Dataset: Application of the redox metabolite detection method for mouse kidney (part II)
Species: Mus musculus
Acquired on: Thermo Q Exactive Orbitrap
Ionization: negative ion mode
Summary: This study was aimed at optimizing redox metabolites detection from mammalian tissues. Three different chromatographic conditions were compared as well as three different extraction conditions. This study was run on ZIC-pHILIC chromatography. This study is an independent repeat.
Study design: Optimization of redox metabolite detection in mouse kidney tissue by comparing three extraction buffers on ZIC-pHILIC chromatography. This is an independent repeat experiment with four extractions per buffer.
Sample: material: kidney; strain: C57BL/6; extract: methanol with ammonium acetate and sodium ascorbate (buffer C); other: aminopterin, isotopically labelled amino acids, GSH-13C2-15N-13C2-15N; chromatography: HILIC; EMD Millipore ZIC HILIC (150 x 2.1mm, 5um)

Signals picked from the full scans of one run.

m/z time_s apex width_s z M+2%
430.043 316 8.6e4 6 - -
237.061 316 7.8e4 4 - -
282.065 317 4.0e5 32 - -
162.023 317 3.6e5 38 - -
189.058 317 3.0e5 19 - -
197.006 317 2.4e5 28 - -
219.014 317 1.3e5 13 - -
251.104 317 9.9e4 4 - -
424.034 317 9.5e4 21 - -
239.060 317 9.1e4 4 - -
566.081 317 8.8e4 4 - -
258.921 317 8.4e4 4 - -
533.110 317 7.6e4 4 - -
293.052 319 6.2e5 17 1 -
315.034 319 2.6e5 16 1 -
160.949 319 1.5e5 13 - -
126.020 319 1.4e5 6 - -
406.062 319 1.3e5 17 - -
301.057 319 1.1e5 6 - -
98.025 319 1.1e5 9 - -
307.954 319 1.0e5 7 - -
250.060 319 7.2e4 4 - -
314.038 319 7.2e4 6 - -
148.033 320 2.4e5 24 - -
114.936 320 2.1e5 34 - -
189.046 320 9.9e4 6 - -
372.971 320 8.8e4 4 - -
221.020 320 8.7e4 6 - -
270.975 320 8.6e4 4 - -
257.240 320 7.1e4 4 - -
125.024 322 2.1e5 43 - -
303.053 322 9.8e4 9 - -
427.119 322 8.6e4 6 - -
237.062 322 8.6e4 4 - -
288.053 322 8.5e4 4 - -
343.570 322 7.6e4 9 - -
155.002 323 2.4e5 7 - -
114.020 323 2.3e5 7 - -
188.039 323 1.7e5 21 - -
116.934 323 1.4e5 6 - -
451.068 323 1.1e5 4 - -
425.059 323 1.1e5 16 - -
245.054 323 9.5e4 4 - -
346.058 323 8.9e4 18 - -
245.982 323 8.7e4 4 - -
357.058 323 8.6e4 4 - -
302.970 323 8.4e4 4 - -
280.236 323 7.5e4 7 - -
245.047 325 6.7e5 18 1 -
113.024 325 2.6e5 9 - -
115.021 325 2.4e5 21 - -
89.002 325 2.2e5 21 - -
89.016 325 2.1e5 9 - -
347.043 325 1.9e5 9 - -
335.017 325 1.9e5 19 - -
220.009 325 1.7e5 12 - -
235.121 325 1.4e5 7 - -
112.986 325 1.3e5 7 - -
89.032 325 1.1e5 6 - -
321.047 325 8.0e4 7 - -
223.134 325 7.5e4 4 - -
352.990 325 7.4e4 3 - -
460.077 325 7.1e4 4 - -
244.051 326 2.1e5 16 - -
117.056 326 1.3e5 18 - -
293.997 326 1.3e5 28 - -
289.050 326 1.3e5 18 - -
331.008 326 9.4e4 4 - -
353.017 326 8.9e4 4 - -
336.039 326 8.5e4 4 - -
267.233 326 7.9e4 9 - -
346.028 326 7.3e4 4 - -
399.237 327 2.1e5 19 1 -
289.037 328 4.9e5 25 - -
251.003 328 2.3e5 3 - -
112.988 328 1.6e5 9 - -
89.033 328 1.6e5 13 - -
193.062 328 1.5e5 7 - -
143.035 328 1.3e5 21 - -
119.035 328 1.0e5 7 - -
314.038 328 8.2e4 9 - -
347.061 329 3.4e5 28 - -
253.038 329 2.8e5 19 - -
441.082 329 1.5e5 25 - -
250.144 329 1.0e5 4 - -
137.941 329 8.9e4 21 - -
253.119 329 8.9e4 4 - -
241.145 329 8.7e4 4 - -
319.028 329 8.6e4 4 - -
688.146 329 7.5e4 4 - -
250.018 329 7.4e4 4 - -
313.035 331 6.3e5 25 1 -
103.015 331 5.7e5 19 - -
99.009 331 5.3e5 13 - -
424.056 331 4.9e5 30 - -
250.053 331 2.0e5 6 - -
288.986 331 1.7e5 13 - -
156.030 331 1.5e5 63 - -
283.103 331 1.5e5 15 - -
88.004 331 1.3e5 13 - -
205.160 331 1.3e5 35 - -
86.000 331 1.2e5 7 - -
131.035 331 8.9e4 16 - -
292.093 331 8.5e4 12 - -
238.128 331 7.7e4 4 - -
294.003 331 7.7e4 4 - -
451.054 331 7.4e4 4 - -
161.046 332 6.4e5 22 - -
155.002 332 4.8e5 9 - -
179.056 332 1.7e5 16 - -
324.167 332 1.4e5 12 - -
297.046 332 1.3e5 21 - -
239.140 332 1.2e5 12 - -
244.063 332 1.1e5 5 1 -
132.092 332 9.4e4 9 - -
96.970 332 9.2e4 25 - -
375.023 332 8.8e4 11 - -
336.040 332 8.6e4 6 - -
388.080 332 8.5e4 4 - -
294.993 334 5.3e5 38 - -
290.093 334 2.0e5 12 - -
72.993 334 1.9e5 34 - -
235.082 334 1.8e5 26 - -
387.151 334 1.7e5 11 1 -
89.034 334 1.3e5 10 - -
131.024 334 1.1e5 6 - -
197.987 334 9.6e4 10 - -
110.025 334 8.3e4 6 - -
394.089 334 8.1e4 16 1 -
290.041 334 8.0e4 6 - -
349.095 334 7.3e4 4 - -
387.078 335 2.5e5 13 - -
291.089 335 7.1e5 16 - -
113.024 335 4.1e5 18 - -
215.054 335 3.3e5 13 - -
159.030 335 1.6e5 19 - -
221.012 335 1.5e5 14 - -
142.087 335 1.3e5 7 - -
485.169 335 1.2e5 9 1 -
239.077 335 1.1e5 7 - -
90.031 335 1.0e5 9 - -
142.015 335 8.6e4 7 - -
182.989 335 8.0e4 19 - -
367.015 335 7.9e4 12 - -
270.975 335 7.8e4 9 - -
368.063 335 7.3e4 4 - -
137.105 337 6.2e5 24 - -
393.085 337 4.0e5 19 - -
354.050 337 1.2e5 15 - -
395.137 337 1.1e5 4 - -
160.949 337 9.7e4 18 - -
229.048 337 8.2e4 7 - -
255.046 338 7.7e4 13 - -
161.009 338 3.9e5 32 - -
112.988 338 3.6e5 10 - -
391.065 338 2.8e5 16 1 -
354.141 338 1.6e5 11 - -
344.037 338 1.5e5 3 - -
392.089 338 1.2e5 18 - -
367.089 338 9.5e4 7 - -
288.053 338 9.2e4 10 - -
227.104 338 8.6e4 7 - -
248.023 338 7.7e4 4 - -
207.051 338 7.7e4 7 - -
257.089 340 1.4e5 12 - -
288.041 340 1.3e5 25 - -
431.587 340 8.8e4 6 - -
451.067 340 7.4e4 4 - -
207.139 340 7.2e4 9 - -
142.999 341 7.0e5 9 - -
255.097 341 2.1e5 9 - -
163.062 341 8.4e4 18 - -
138.942 341 8.4e4 9 - -
200.020 343 4.8e5 68 - -
107.934 343 1.0e5 18 - -
386.073 343 9.9e4 6 - -
353.092 343 8.9e4 21 - -
213.186 343 8.4e4 6 - -
169.098 343 8.1e4 12 - -
220.029 343 7.2e4 9 - -
335.082 343 7.1e4 6 - -
89.028 344 3.4e5 15 - -
349.080 344 1.7e5 21 - -
256.020 345 1.4e5 22 - -
80.965 345 8.8e4 12 - -
171.066 345 7.6e4 22 - -
110.025 345 7.6e4 24 - -
125.900 347 1.2e5 21 - -
351.105 347 8.6e4 17 - -
326.188 347 8.2e4 4 - -
353.037 347 7.4e4 7 - -
351.056 348 2.8e5 26 - -
253.031 348 2.5e5 32 - -
329.048 348 1.4e5 12 1 -
129.014 348 8.7e4 6 - -
232.046 348 8.0e4 8 - -
269.125 350 1.5e5 34 1 -
330.069 350 1.3e5 14 - -
264.109 350 8.3e4 8 - -
158.119 351 1.4e5 19 - -
158.127 351 1.1e5 40 - -
185.155 351 9.0e4 19 - -
579.119 351 7.3e4 12 - -
348.092 351 7.3e4 15 - -
352.089 353 7.2e5 24 - -
199.012 353 1.6e5 43 - -
292.031 353 1.1e5 16 - -
184.098 353 9.9e4 19 - -
193.009 353 9.2e4 25 - -
470.190 354 2.3e5 17 1 -
254.698 354 2.0e5 6 - -
558.140 354 1.0e5 16 1 -
255.012 356 1.1e5 4 - -
267.085 356 1.1e5 4 - -
460.102 356 7.5e4 26 - -
686.145 357 6.9e5 16 1 10
155.002 357 7.5e5 32 - -
334.078 357 3.4e5 25 - -
557.138 357 3.3e5 22 - -
343.069 357 2.0e5 13 2 -
135.026 357 1.2e5 9 - -
366.040 359 3.7e5 28 - -
458.117 359 1.6e5 18 - -
305.030 359 1.5e5 31 - -
644.208 359 9.6e4 14 1 -
224.083 359 9.0e4 3 - -
652.235 359 8.8e4 14 - -
674.219 359 8.5e4 17 1 -
479.046 359 7.1e4 12 - -
267.058 360 1.6e5 15 - -
177.041 360 1.9e5 34 - -
231.099 360 1.1e5 10 - -
290.059 360 1.0e5 19 - -
239.077 360 1.0e5 5 - -
176.093 362 7.5e5 13 - -
337.042 362 3.5e5 10 - -
264.018 362 2.1e5 23 1 -
141.017 362 2.0e5 18 - -
406.135 362 1.8e5 20 - -
308.063 362 1.4e5 4 - -
129.014 362 1.3e5 6 - -
88.004 362 1.3e5 21 - -
367.041 362 1.1e5 16 - -
74.025 362 9.3e4 21 - -
290.052 362 8.2e4 13 - -
116.035 363 7.5e5 18 - -
217.083 363 3.5e5 9 - -
196.073 363 3.2e5 10 - -
100.004 363 1.7e5 38 - -
382.046 363 1.2e5 12 - -
230.115 363 1.2e5 10 - -
144.111 363 9.0e4 29 - -
291.036 363 8.5e4 15 - -
213.113 363 7.1e4 6 - -
258.135 364 8.9e4 7 - -
269.078 365 3.5e5 24 - -
136.028 365 2.8e5 28 - -
418.098 365 2.7e5 5 1 -
536.158 365 2.4e5 21 - -
452.592 365 2.2e5 9 2 -
308.045 365 1.8e5 13 - -
240.124 365 1.6e5 6 - -
96.969 365 1.2e5 7 - -
185.118 365 1.2e5 12 - -
323.037 365 9.3e4 6 - -
323.062 365 9.3e4 34 - -
381.079 365 8.1e4 10 - -
147.947 365 7.7e4 18 - -
279.062 365 7.3e4 14 - -
322.115 365 7.2e4 10 - -
268.070 366 3.5e5 22 - -
324.034 366 1.6e5 6 - -
449.240 366 1.1e5 9 1 -
111.020 366 6.3e5 9 - -
384.153 366 6.2e5 16 1 -
147.066 366 4.7e5 9 - -
103.040 366 4.2e5 15 - -
347.037 366 3.9e5 6 1 -
277.050 366 3.4e5 7 - -
150.017 366 3.3e5 7 - -
149.046 366 3.2e5 7 - -
133.014 366 2.5e5 24 - -
373.022 366 2.1e5 24 - -
285.146 366 1.6e5 7 - -
460.608 366 1.6e5 4 2 -
356.129 366 1.6e5 5 1 -
287.004 366 1.2e5 3 - -
495.119 366 1.2e5 16 - -
129.032 366 1.1e5 9 - -
282.062 366 9.8e4 4 - -
311.062 366 8.8e4 6 - -
265.119 366 8.5e4 8 - -
394.046 366 8.3e4 4 - -
323.101 366 8.3e4 9 - -
281.114 366 7.8e4 6 - -
407.139 366 7.2e4 6 - -
386.122 366 7.2e4 4 - -
244.094 367 5.2e5 9 1 -
137.024 368 3.3e5 7 - -
463.072 368 3.1e5 25 1 -
217.119 368 2.9e5 9 - -
344.036 368 2.5e5 10 - -
88.988 368 2.3e5 32 - -
459.101 368 2.2e5 13 - -
281.015 368 2.0e5 8 - -
129.014 368 1.9e5 6 - -
134.082 368 1.8e5 7 - -
558.170 368 1.7e5 3 1 -
78.959 368 1.6e5 16 - -
116.983 368 1.5e5 9 - -
130.931 368 1.5e5 9 - -
139.999 368 1.4e5 7 - -
475.352 368 1.2e5 7 - -
124.988 368 1.2e5 19 - -
269.248 368 1.2e5 18 - -
372.026 368 1.2e5 5 - -
246.034 368 1.1e5 7 - -
139.051 368 1.1e5 6 - -
549.116 368 8.1e4 7 - -
237.008 368 8.1e4 4 - -
325.042 368 8.0e4 10 - -
433.114 369 1.3e5 6 - -
290.088 369 2.5e5 13 1 -
216.088 369 2.1e5 16 - -
194.013 369 2.0e5 10 - -
424.579 369 1.9e5 11 2 -
219.015 369 1.9e5 9 - -
425.569 369 1.8e5 17 2 -
283.068 369 1.7e5 9 - -
390.135 369 1.0e5 9 1 -
318.932 369 9.3e4 6 - -
126.905 369 8.8e4 9 - -
88.040 369 8.7e4 12 - -
208.046 369 7.3e4 7 - -
100.053 370 4.3e5 10 - -
142.033 370 2.7e5 13 - -
203.020 370 2.6e5 12 - -
273.025 370 2.6e5 10 - -
349.031 370 2.6e5 14 - -
129.025 370 2.4e5 18 - -
118.015 370 1.8e5 34 - -
276.018 370 1.5e5 14 - -
156.013 370 1.3e5 13 - -
267.089 370 1.1e5 3 - -
468.046 370 9.6e4 12 - -
340.071 370 9.6e4 13 - -
257.030 370 8.9e4 6 - -
344.538 370 8.2e4 4 - -
110.025 370 7.5e4 13 - -
339.049 372 5.0e5 13 1 -
357.060 372 5.2e5 12 1 -
440.051 372 3.8e5 13 1 -
412.056 372 2.9e5 15 1 -
318.047 372 2.1e5 8 - -
305.063 372 1.6e5 6 - -
429.152 372 1.3e5 3 - -
308.987 372 1.3e5 17 - -
294.102 372 1.1e5 8 - -
320.162 372 9.4e4 9 - -
274.003 372 8.4e4 13 - -
246.098 372 7.9e4 7 - -
325.018 372 7.6e4 24 - -
248.023 372 7.2e4 11 - -
409.044 373 4.5e5 3 - -
154.058 373 3.8e5 16 - -
422.040 373 3.7e5 11 1 -
131.024 373 3.0e5 58 - -
186.023 373 2.1e5 13 - -
127.004 373 1.7e5 28 - -
467.086 373 1.5e5 3 - -
145.051 373 1.3e5 24 - -
218.031 373 1.3e5 37 - -
275.041 373 1.3e5 29 - -
151.001 373 1.1e5 32 - -
174.041 373 8.3e4 7 - -
408.047 373 7.9e4 6 - -
112.004 373 7.7e4 6 - -
194.991 375 6.2e5 28 - -
126.020 375 6.0e5 13 - -
369.008 375 3.7e5 17 - -
379.100 375 3.5e5 11 1 -
351.050 375 3.3e5 16 - -
368.030 375 1.9e5 12 1 -
382.063 375 1.9e5 28 - -
263.376 375 1.9e5 13 - -
173.540 375 1.6e5 15 - -
256.991 375 1.6e5 25 - -
103.004 375 1.4e5 19 - -
150.040 375 1.4e5 15 - -
116.934 375 1.0e5 31 - -
239.060 375 9.5e4 12 - -
208.986 375 7.4e4 21 - -
361.089 376 1.0e5 10 - -
308.078 376 8.0e4 12 1 -
369.061 376 6.4e5 17 1 5
401.058 376 5.9e5 41 - -
148.033 376 3.7e5 32 - -
432.586 376 3.3e5 17 2 -
72.993 376 2.2e5 35 - -
220.029 376 2.2e5 16 - -
